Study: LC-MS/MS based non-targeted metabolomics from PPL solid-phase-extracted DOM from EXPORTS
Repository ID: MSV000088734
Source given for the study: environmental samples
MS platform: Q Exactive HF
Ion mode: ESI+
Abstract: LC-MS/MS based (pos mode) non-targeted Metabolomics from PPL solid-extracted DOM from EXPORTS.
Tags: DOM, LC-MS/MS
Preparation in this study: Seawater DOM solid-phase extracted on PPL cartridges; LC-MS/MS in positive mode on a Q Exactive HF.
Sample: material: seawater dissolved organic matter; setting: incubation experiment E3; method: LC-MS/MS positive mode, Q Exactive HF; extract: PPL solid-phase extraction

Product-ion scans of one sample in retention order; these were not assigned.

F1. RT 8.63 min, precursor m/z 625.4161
peak_list = {63.894: 4.0, 74.097: 100.0, 75.100: 4.1, 147.186: 5.9, 183.162: 23.2, 185.160: 37.3, 224.278: 5.2, 504.608: 5.1, 540.161: 5.2}

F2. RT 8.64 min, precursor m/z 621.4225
peak_list = {74.097: 100.0, 147.186: 13.1, 183.162: 57.5, 185.159: 13.2}

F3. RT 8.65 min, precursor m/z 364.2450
peak_list = {74.097: 35.4, 88.022: 23.7, 116.053: 100.0}

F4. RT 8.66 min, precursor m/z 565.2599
peak_list = {53.022: 3.0, 74.097: 11.5, 303.344: 2.6, 373.146: 2.8, 450.184: 4.8, 477.130: 3.0, 477.207: 63.1, 565.259: 100.0}

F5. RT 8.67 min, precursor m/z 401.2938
peak_list = {74.097: 100.0, 147.186: 4.2, 157.084: 6.1, 183.162: 11.7}

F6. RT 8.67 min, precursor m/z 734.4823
peak_list = {74.097: 100.0, 147.185: 14.1, 183.162: 47.2, 185.159: 48.6, 294.224: 4.8, 303.317: 4.3}

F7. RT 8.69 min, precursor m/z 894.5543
peak_list = {74.097: 80.5, 147.185: 17.5, 183.162: 100.0, 185.159: 38.5, 224.198: 6.9, 292.225: 6.0, 401.294: 21.9, 403.289: 35.7, 601.309: 7.5}

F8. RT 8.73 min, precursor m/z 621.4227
peak_list = {74.097: 100.0, 147.186: 10.9, 183.162: 61.0, 185.159: 17.1, 219.135: 4.6}

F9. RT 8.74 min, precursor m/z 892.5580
peak_list = {74.097: 72.8, 147.185: 14.3, 183.162: 100.0, 185.160: 12.8, 239.857: 5.2, 269.980: 4.1, 292.228: 10.7, 303.328: 10.5, 401.294: 23.3, 403.289: 10.8, 431.065: 4.6, 562.866: 5.5}

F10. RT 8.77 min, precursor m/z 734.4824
peak_list = {74.097: 100.0, 147.186: 12.9, 183.162: 57.6, 185.159: 52.6, 223.996: 4.1, 294.226: 5.4}

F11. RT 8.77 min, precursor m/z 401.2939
peak_list = {74.097: 100.0, 147.186: 4.4, 183.162: 13.8, 217.749: 5.4, 327.157: 4.9, 328.165: 7.2}

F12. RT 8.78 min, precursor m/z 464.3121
peak_list = {57.034: 7.2, 57.071: 13.0, 74.097: 100.0, 163.087: 9.3, 216.113: 24.0, 230.129: 36.0, 256.145: 7.1, 268.747: 6.7, 358.225: 35.6, 464.316: 56.6}

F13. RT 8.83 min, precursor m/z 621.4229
peak_list = {74.097: 100.0, 147.186: 9.0, 183.162: 47.4, 185.159: 11.1}

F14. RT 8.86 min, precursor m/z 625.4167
peak_list = {74.097: 100.0, 75.100: 5.3, 147.186: 8.0, 183.162: 24.8, 185.159: 29.0}

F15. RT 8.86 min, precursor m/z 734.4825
peak_list = {59.050: 6.0, 74.097: 100.0, 147.185: 12.3, 183.162: 50.2, 185.159: 47.0, 218.166: 4.4, 218.191: 8.4, 294.225: 4.7}

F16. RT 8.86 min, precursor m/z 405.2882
peak_list = {57.071: 4.6, 74.097: 100.0, 75.100: 6.0, 154.123: 4.7, 163.087: 30.0, 183.162: 4.6, 185.159: 5.5, 303.324: 6.2}

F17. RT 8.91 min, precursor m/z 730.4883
peak_list = {74.097: 100.0, 147.186: 13.7, 183.162: 91.2, 185.159: 16.3, 292.229: 4.3}

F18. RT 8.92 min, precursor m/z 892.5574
peak_list = {74.097: 72.3, 147.186: 15.7, 183.162: 100.0, 185.159: 12.5, 224.254: 5.2, 292.228: 7.0, 401.294: 30.1, 403.290: 16.5, 662.096: 4.3}

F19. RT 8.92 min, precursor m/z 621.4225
peak_list = {74.097: 100.0, 147.186: 8.5, 183.162: 50.6, 185.159: 10.7}

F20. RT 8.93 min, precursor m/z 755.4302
peak_list = {74.097: 12.6, 112.947: 6.5, 156.842: 5.5, 175.107: 5.6, 218.035: 29.6, 278.757: 6.5, 297.874: 6.7, 303.322: 12.1, 313.199: 16.6, 332.166: 7.1, 363.190: 6.2, 429.279: 9.3, 479.270: 6.9, 487.319: 11.7, 621.336: 6.4, 653.401: 6.2, 755.430: 100.0}

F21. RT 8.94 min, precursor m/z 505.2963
peak_list = {64.912: 3.6, 74.097: 20.9, 96.859: 3.6, 167.975: 3.9, 384.206: 30.3, 505.296: 100.0}

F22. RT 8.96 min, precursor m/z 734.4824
peak_list = {59.050: 5.1, 74.097: 100.0, 147.186: 11.7, 183.162: 44.5, 185.159: 42.6, 216.782: 15.8}

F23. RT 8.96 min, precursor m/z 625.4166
peak_list = {74.097: 100.0, 147.185: 8.2, 183.162: 19.8, 185.159: 23.1}

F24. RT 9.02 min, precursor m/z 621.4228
peak_list = {74.097: 100.0, 147.186: 11.2, 183.162: 62.1, 185.159: 13.0}

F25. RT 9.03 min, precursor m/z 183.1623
peak_list = {55.055: 6.5, 57.071: 11.3, 72.938: 7.4, 74.097: 100.0, 95.086: 4.3, 105.034: 5.0, 111.044: 4.3, 113.964: 13.3, 131.974: 6.9, 159.970: 4.6}

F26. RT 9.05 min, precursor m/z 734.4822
peak_list = {74.097: 100.0, 147.186: 14.4, 183.162: 40.1, 184.166: 4.2, 185.159: 42.5, 217.821: 17.1, 294.224: 4.6}

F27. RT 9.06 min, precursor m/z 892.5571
peak_list = {74.097: 59.0, 147.186: 15.2, 183.162: 100.0, 185.160: 17.0, 292.227: 7.4, 303.333: 9.9, 401.292: 21.5, 403.289: 17.5, 497.146: 6.6, 754.604: 6.2}

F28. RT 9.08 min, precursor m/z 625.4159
peak_list = {74.097: 100.0, 147.186: 8.6, 183.163: 22.5, 185.159: 23.0, 454.167: 4.7}

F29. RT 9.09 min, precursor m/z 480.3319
peak_list = {57.070: 11.6, 74.097: 100.0, 303.317: 4.8}

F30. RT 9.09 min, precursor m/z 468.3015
peak_list = {52.032: 3.2, 52.035: 1.7, 57.071: 1.8, 74.097: 20.6, 224.256: 1.4, 245.014: 1.7, 251.114: 1.3, 277.333: 1.4, 356.212: 14.7, 358.226: 1.6, 370.227: 3.4, 452.271: 2.0, 468.301: 100.0}
